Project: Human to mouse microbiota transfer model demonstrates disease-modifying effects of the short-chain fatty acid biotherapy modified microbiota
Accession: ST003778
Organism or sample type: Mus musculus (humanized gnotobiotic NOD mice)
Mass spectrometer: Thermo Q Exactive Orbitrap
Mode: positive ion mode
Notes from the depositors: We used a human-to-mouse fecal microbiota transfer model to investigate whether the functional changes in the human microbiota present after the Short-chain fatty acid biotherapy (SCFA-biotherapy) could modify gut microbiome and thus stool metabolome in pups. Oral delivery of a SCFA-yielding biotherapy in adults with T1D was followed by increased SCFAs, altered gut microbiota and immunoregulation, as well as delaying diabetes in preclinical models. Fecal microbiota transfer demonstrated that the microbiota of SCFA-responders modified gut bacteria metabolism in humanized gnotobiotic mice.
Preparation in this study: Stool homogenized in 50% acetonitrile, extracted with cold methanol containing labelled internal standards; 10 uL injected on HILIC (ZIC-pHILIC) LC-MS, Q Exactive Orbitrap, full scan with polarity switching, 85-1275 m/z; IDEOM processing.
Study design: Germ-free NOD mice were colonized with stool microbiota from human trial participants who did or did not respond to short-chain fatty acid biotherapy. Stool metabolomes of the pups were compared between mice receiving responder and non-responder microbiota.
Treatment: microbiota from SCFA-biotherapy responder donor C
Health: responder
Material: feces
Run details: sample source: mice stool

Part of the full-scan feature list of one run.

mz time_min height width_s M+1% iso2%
141.114 2.80 1.2e6 106 - -
884.545 3.06 3.9e6 15 56 27
925.517 3.06 9.9e5 14 52 -
672.555 3.09 8.9e5 16 - -
554.479 3.10 2.5e6 23 35 10
740.519 3.12 2.1e6 18 52 -
568.495 3.12 2.0e6 25 - -
716.523 3.12 1.6e6 18 36 -
650.537 3.12 1.2e6 17 50 -
576.506 3.12 9.8e5 13 - -
592.495 3.13 1.7e6 19 - -
641.513 3.13 1.7e6 16 - -
610.506 3.13 1.4e6 26 56 -
540.465 3.15 9.3e5 18 - -
658.540 3.16 2.0e6 23 54 -
757.551 3.16 8.8e5 20 - -
594.512 3.18 2.1e6 24 - -
577.482 3.18 1.7e6 23 40 -
739.501 3.18 1.4e6 29 - -
730.623 3.18 1.2e6 15 - -
551.427 3.18 9.7e5 13 - -
569.478 3.19 4.8e6 26 - -
612.521 3.19 2.4e6 27 - -
595.492 3.19 2.0e6 19 - -
684.204 3.19 1.5e6 12 64 55
682.540 3.19 1.3e6 24 41 -
575.468 3.19 1.1e6 35 - -
652.553 3.19 8.7e5 23 - -
536.167 3.21 4.3e6 14 55 40
663.453 3.21 3.1e6 17 43 -
632.527 3.21 3.0e6 20 42 -
610.185 3.21 2.6e6 11 57 41
436.323 3.21 1.9e6 13 24 -
492.434 3.21 1.3e6 14 - -
579.497 3.21 9.4e5 25 - -
878.569 3.22 1.6e6 15 - -
704.527 3.22 1.0e6 20 48 -
637.561 3.24 3.7e6 21 61 20
609.471 3.24 3.3e6 24 - -
793.595 3.24 1.8e6 26 60 -
568.428 3.24 1.2e6 16 - -
766.575 3.25 2.3e6 25 - -
473.400 3.25 2.1e6 19 39 -
796.596 3.25 1.9e6 22 53 -
570.481 3.25 1.9e6 29 - -
591.439 3.25 1.4e6 20 46 -
602.500 3.25 1.2e6 28 - -
728.608 3.25 1.1e6 14 - -
854.569 3.25 9.4e5 25 63 -
678.508 3.25 9.0e5 26 - -
808.584 3.27 3.3e6 16 41 -
780.552 3.27 3.2e6 24 56 -
786.600 3.27 2.9e6 27 - -
391.285 3.27 1.3e6 66 - -
313.274 3.27 1.3e6 77 - -
628.516 3.27 1.3e6 29 - -
460.416 3.27 1.1e6 25 37 -
811.605 3.27 1.0e6 30 - -
613.525 3.27 1.0e6 32 - -
832.581 3.27 1.0e6 9 59 -
556.531 3.27 9.4e5 21 - -
624.464 3.27 8.8e5 10 54 -
593.277 3.28 1.8e6 29 40 -
596.531 3.28 1.5e6 23 57 -
409.331 3.28 1.4e6 34 - -
760.584 3.30 4.5e6 30 49 20
792.592 3.30 4.1e6 20 - -
764.558 3.30 1.3e6 15 51 -
684.552 3.30 1.1e6 25 - -
419.353 3.30 1.0e6 23 - -
570.547 3.30 9.2e5 15 - -
834.600 3.30 8.9e5 19 - -
852.555 3.30 8.8e5 19 72 -
806.570 3.31 4.8e6 20 58 -
430.377 3.31 3.2e6 28 - -
497.324 3.31 2.4e6 25 30 -
415.358 3.31 2.3e6 21 39 -
446.372 3.31 1.9e6 37 - -
810.601 3.31 1.8e6 21 - -
790.574 3.31 1.6e6 22 55 -
450.395 3.31 1.4e6 21 - -
447.348 3.31 1.2e6 32 46 -
412.366 3.31 1.2e6 24 - -
879.574 3.31 1.1e6 24 69 -
381.300 3.31 1.0e6 29 - -
427.358 3.33 4.7e6 60 - -
463.379 3.33 4.3e6 28 38 -
496.312 3.33 2.7e6 24 - -
479.374 3.33 2.3e6 51 - -
480.406 3.33 1.8e6 30 - -
509.289 3.33 1.6e6 42 - -
767.579 3.33 1.2e6 28 - -
482.260 3.33 1.2e6 26 - -
433.286 3.33 1.2e6 35 - -
435.348 3.33 1.1e6 33 - -
487.306 3.33 9.9e5 6 - -
422.328 3.34 5.0e6 27 - -
466.390 3.34 4.9e6 24 33 -
536.275 3.34 4.1e6 42 - -
783.574 3.34 3.7e6 25 - -
